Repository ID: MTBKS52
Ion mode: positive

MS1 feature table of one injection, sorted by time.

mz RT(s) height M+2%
151.067 87 1.1e1 -
114.971 87 1.1e1 -
261.062 88 2.8e1 -
115.037 88 1.3e1 -
445.966 88 1.3e1 -
429.958 88 1.1e1 -
213.962 88 9.3e0 -
187.024 89 2.4e1 -
148.059 89 2.2e1 -
243.988 89 1.8e1 -
459.963 89 1.4e1 -
673.180 89 3.6e1 -
568.142 89 1.7e1 -
187.107 90 3.2e1 -
544.135 90 2.4e1 -
643.168 90 2.1e1 -
123.006 90 2.0e1 -
406.140 90 4.1e1 -
391.982 90 2.7e1 -
175.023 90 2.7e1 -
147.032 90 2.6e1 -
201.955 90 2.5e1 -
451.993 90 1.7e1 -
111.008 91 5.1e1 -
157.013 91 4.4e1 -
409.025 91 3.3e1 -
348.062 91 2.7e1 -
248.033 91 2.4e1 -
175.027 91 1.4e1 -
229.154 91 5.4e1 -
335.944 92 3.1e1 -
175.112 92 1.1e1 -
166.077 93 2.1e1 -
113.964 93 3.4e1 -
114.968 93 1.2e1 -
291.955 94 1.6e1 -
256.132 94 2.0e1 -
117.938 95 1.0e1 -
130.968 95 3.3e1 -
182.964 95 9.5e0 -
170.081 96 2.1e1 -
193.929 96 1.2e1 -
153.045 96 9.7e0 -
145.930 97 9.3e0 -
141.960 99 5.2e1 -
261.069 99 1.6e1 -
127.040 100 1.1e1 -
113.964 100 3.0e1 -
124.050 101 2.4e1 -
143.961 101 2.1e1 -
186.960 104 2.2e1 -
514.119 104 2.0e1 -
166.061 105 2.2e1 -
121.065 105 2.2e1 -
229.148 106 1.2e1 -
135.945 107 9.7e0 -
145.932 107 2.6e1 -
261.065 108 1.4e1 -
348.069 108 1.2e1 -
117.937 108 1.8e1 -
130.051 110 4.3e1 -
323.081 110 4.3e1 -
538.125 110 2.6e1 -
385.083 110 2.8e1 -
205.038 113 4.1e1 -
229.158 113 4.9e1 -
298.568 113 2.4e1 -
166.061 114 4.9e1 -
130.051 114 4.7e1 -
666.069 114 4.3e1 -
615.161 114 4.1e1 -
298.559 114 2.6e1 -
410.092 114 1.0e1 -
269.161 114 5.0e1 -
189.958 114 4.1e1 -
119.052 114 3.9e1 -
308.577 114 1.5e1 -
361.003 114 1.3e1 -
668.088 114 9.1e0 -
152.057 115 5.4e1 -
289.973 115 4.3e1 -
219.052 115 1.1e1 -
111.022 115 1.1e1 -
241.158 115 4.2e1 -
260.158 115 2.6e1 -
169.016 116 3.7e1 -
142.052 116 2.2e1 -
115.965 117 9.1e0 -
205.032 117 3.6e1 -
169.012 117 3.4e1 -
145.014 117 2.1e1 -
462.252 119 3.0e1 -
117.935 119 9.1e0 -
269.930 120 1.2e1 -
219.134 121 3.2e1 -
143.959 121 1.7e1 -
111.025 121 1.5e1 -
186.957 122 1.7e1 -
649.218 122 1.4e1 -
116.070 123 2.2e1 -
154.993 123 9.6e0 -
114.974 123 1.5e1 -
116.074 124 2.2e1 -
447.210 124 1.5e1 -
175.121 124 1.0e1 -
284.097 124 5.4e1 -
136.069 126 1.1e1 -
114.970 126 1.2e1 -
261.147 127 3.1e1 -
346.112 128 5.1e1 -
241.156 128 1.9e1 -
307.080 129 1.5e1 -
322.077 129 1.2e1 -
112.955 129 1.3e1 -
158.003 130 1.3e1 -
139.021 132 1.0e1 -
261.149 132 5.4e1 -
481.107 133 1.6e1 -
141.961 133 5.4e1 -
568.140 133 3.1e1 -
117.939 135 1.2e1 -
112.957 137 1.0e1 -
182.081 139 1.1e1 -
538.127 139 2.6e1 -
325.092 139 1.3e1 -
145.928 139 1.2e1 -
189.124 140 2.5e1 -
186.959 141 2.4e1 -
388.217 141 1.2e1 -
283.128 143 1.8e1 -
145.932 143 1.5e1 -
179.046 143 1.1e1 -
217.154 145 4.3e1 -
111.022 145 1.7e1 -
158.007 145 1.3e1 -
112.960 146 1.1e1 -
130.968 148 5.3e1 -
187.059 148 2.3e1 -
247.131 149 3.9e1 -
186.148 149 9.1e0 -
117.936 150 1.3e1 -
128.954 150 4.3e1 -
338.096 151 1.1e1 -
116.070 151 1.1e1 -
215.142 151 9.1e0 -
219.969 152 4.0e1 -
171.027 152 2.2e1 -
180.094 153 1.3e1 -
169.977 153 9.1e0 -
103.055 154 3.2e1 -
107.047 154 1.7e1 -
149.062 155 3.1e1 -
195.130 156 1.1e1 -
111.021 157 2.2e1 -
137.058 157 2.0e1 -
158.005 157 1.4e1 -
111.986 157 1.1e1 -
128.949 157 3.7e1 -
434.161 157 2.9e1 -
114.974 158 1.2e1 -
206.047 158 1.0e1 -
384.013 159 1.7e1 -
384.117 160 3.9e1 -
157.135 161 9.1e0 -
281.149 162 5.4e1 -
145.933 163 1.3e1 -
159.967 163 1.2e1 -
111.983 163 1.1e1 -
308.094 163 4.3e1 -
184.098 163 1.4e1 -
117.938 165 1.0e1 -
171.034 167 1.0e1 -
404.148 168 4.8e1 -
115.966 168 1.4e1 -
111.020 168 2.6e1 -
260.162 168 1.7e1 -
186.959 169 3.1e1 -
322.209 169 1.4e1 -
145.929 169 1.3e1 -
114.972 170 9.1e0 -
158.002 171 1.1e1 -
159.031 172 2.1e1 -
254.085 172 1.0e1 -
132.104 173 1.6e1 -
231.169 174 1.9e1 -
111.986 174 1.2e1 -
342.213 177 3.3e1 -
111.022 177 2.4e1 -
111.983 177 1.5e1 -
229.153 177 1.5e1 -
158.004 177 1.3e1 -
145.934 178 1.7e1 -
115.968 178 1.3e1 -
332.219 179 1.6e1 -
229.158 180 1.3e1 -
117.934 181 1.2e1 -
112.960 182 1.4e1 -
235.065 182 9.1e0 -
114.972 184 1.1e1 -
143.962 184 9.4e0 -
115.962 185 1.1e1 -
171.993 186 1.3e1 -
156.972 186 1.1e1 -
111.020 187 2.9e1 -
229.153 188 4.0e1 -
158.004 188 1.2e1 -
332.180 189 1.4e1 -
114.968 189 9.1e0 -
100.508 189 1.1e1 -
700.156 190 3.2e1 -
112.016 191 1.2e1 -
145.926 191 1.0e1 -
223.107 193 2.3e1 -
237.090 193 1.2e1 -
140.054 194 1.5e1 -
411.090 195 4.3e1 -
295.167 195 2.5e1 -
787.174 195 1.1e1 -
267.134 196 1.3e1 -
102.092 196 1.1e1 -
727.196 197 1.1e1 -
111.021 197 2.7e1 -
145.931 197 1.4e1 -
420.144 199 1.4e1 -
154.985 199 1.1e1 -
295.113 199 1.0e1 -
112.015 200 1.1e1 -
305.158 200 2.4e1 -
283.174 200 2.1e1 -
573.256 201 1.1e1 -
169.051 201 1.1e1 -
111.019 202 2.5e1 -
599.161 203 2.1e1 -
110.014 203 1.0e1 -
145.086 203 1.0e1 -
130.010 203 9.1e0 -
158.005 205 9.1e0 -
114.970 206 1.5e1 -
114.967 209 1.2e1 -
143.961 209 9.1e0 -
787.216 209 2.4e1 -
171.996 210 9.1e0 -
111.020 211 2.6e1 -
374.226 211 1.8e1 -
154.991 212 1.4e1 -
611.156 212 2.0e1 -
112.012 213 1.7e1 -
110.018 213 9.8e0 -
127.074 214 1.6e1 -
111.982 214 1.3e1 -
186.957 214 3.0e1 -
348.139 214 2.3e1 -
145.934 214 1.4e1 -
613.127 217 5.0e1 -
112.962 217 1.6e1 -
436.178 218 3.0e1 -
112.958 218 9.1e0 -
130.161 219 2.3e1 -
114.971 219 1.2e1 -
177.053 220 4.8e1 -
158.001 220 1.2e1 -
177.058 221 4.7e1 -
391.104 221 1.6e1 -
449.106 222 3.3e1 -
147.045 223 1.4e1 -
743.191 223 2.0e1 -
655.185 223 2.0e1 -
263.143 224 1.0e1 -
111.984 224 1.7e1 -
100.509 225 1.1e1 -
139.026 225 1.1e1 -
112.958 226 1.1e1 -
111.989 227 1.5e1 -
114.969 227 1.0e1 -
265.155 228 5.4e1 -
145.931 228 1.2e1 -
634.558 228 2.0e1 -
1742.449 229 5.3e1 -
608.599 229 3.6e1 -
924.121 229 1.8e1 -
565.129 229 1.4e1 -
606.120 229 9.1e0 -
338.542 229 2.6e1 -
461.104 229 1.7e1 -
1213.211 229 1.4e1 -
171.998 229 1.2e1 -
339.539 229 1.2e1 -
318.195 229 1.1e1 -
725.057 229 1.0e1 -
406.168 230 3.1e1 -
371.228 230 2.1e1 -
406.161 231 2.9e1 -
111.984 232 1.2e1 -
158.004 232 1.1e1 -
130.965 233 4.7e1 -
288.190 233 1.1e1 -
112.961 233 1.1e1 -
422.162 234 4.5e1 -
422.155 234 3.1e1 -
302.202 234 1.3e1 -
463.183 235 2.2e1 -
209.154 235 3.5e1 -
524.165 236 2.3e1 -
724.099 236 2.1e1 -
663.081 236 1.6e1 -
215.125 236 1.1e1 -
110.020 236 1.1e1 -
754.060 236 1.0e1 -
627.153 237 3.9e1 -
609.143 237 4.5e1 -
545.035 237 3.1e1 -
757.217 239 2.9e1 -
111.019 239 3.1e1 -
112.958 239 1.4e1 -
112.016 240 1.2e1 -
186.957 240 3.2e1 -
291.179 240 2.6e1 -
114.971 240 1.1e1 -
115.967 241 1.4e1 -
149.943 241 9.1e0 -
337.059 242 5.5e1 -
442.124 242 1.1e1 -
186.962 243 2.5e1 -
610.260 243 1.8e1 -
415.259 243 1.2e1 -
355.060 243 1.2e1 -
652.804 243 4.6e1 -
145.933 244 1.5e1 -
660.807 244 1.3e1 -
330.550 244 3.9e1 -
452.228 244 1.7e1 -
445.111 245 4.5e1 -
659.097 245 3.6e1 -
708.061 245 2.4e1 -
1717.416 245 2.4e1 -
433.110 245 1.5e1 -
1185.235 245 4.9e1 -
565.721 245 4.8e1 -
564.155 245 1.9e1 -
1751.396 245 1.1e1 -
1294.185 247 3.9e1 -
787.229 247 2.9e1 -
361.055 247 5.2e1 -
611.161 247 4.4e1 -
436.008 248 4.4e1 -
481.982 248 2.0e1 -
471.091 248 3.8e1 -
448.097 249 5.0e1 -
151.042 249 5.4e1 -
169.050 249 2.3e1 -
159.104 250 2.2e1 -
112.017 250 1.7e1 -
592.249 250 1.2e1 -
171.993 251 1.1e1 -
182.980 251 1.0e1 -
330.541 251 1.1e1 -
547.147 252 4.9e1 -
563.211 252 2.1e1 -
375.123 253 2.9e1 -
159.101 253 3.5e1 -
594.142 253 9.1e0 -
141.961 254 3.7e1 -
110.018 254 1.1e1 -
112.962 254 9.1e0 -
111.020 254 3.6e1 -
655.178 254 3.6e1 -
111.981 254 1.3e1 -
655.196 255 4.5e1 -
610.263 255 2.6e1 -
186.957 256 3.4e1 -
633.125 258 3.1e1 -
449.113 258 1.7e1 -
530.034 258 1.5e1 -
261.063 258 1.4e1 -
1214.332 258 1.0e1 -
529.042 259 3.3e1 -
435.125 259 1.4e1 -
145.930 261 1.4e1 -
236.939 261 1.0e1 -
151.042 261 1.0e1 -
535.146 262 1.9e1 -
100.508 262 9.7e0 -
115.966 262 1.7e1 -
112.959 262 1.5e1 -
158.009 263 1.3e1 -
171.995 263 1.1e1 -
525.280 264 1.6e1 -
179.071 264 4.8e1 -
779.182 264 4.8e1 -
105.034 264 2.6e1 -
518.215 264 1.7e1 -
141.960 265 3.7e1 -
337.050 265 2.3e1 -
724.094 266 1.1e1 -
1272.324 266 3.4e1 -
840.124 266 3.4e1 -
680.102 266 3.0e1 -
1304.249 266 2.9e1 -
340.047 266 2.0e1 -
464.130 267 3.3e1 -
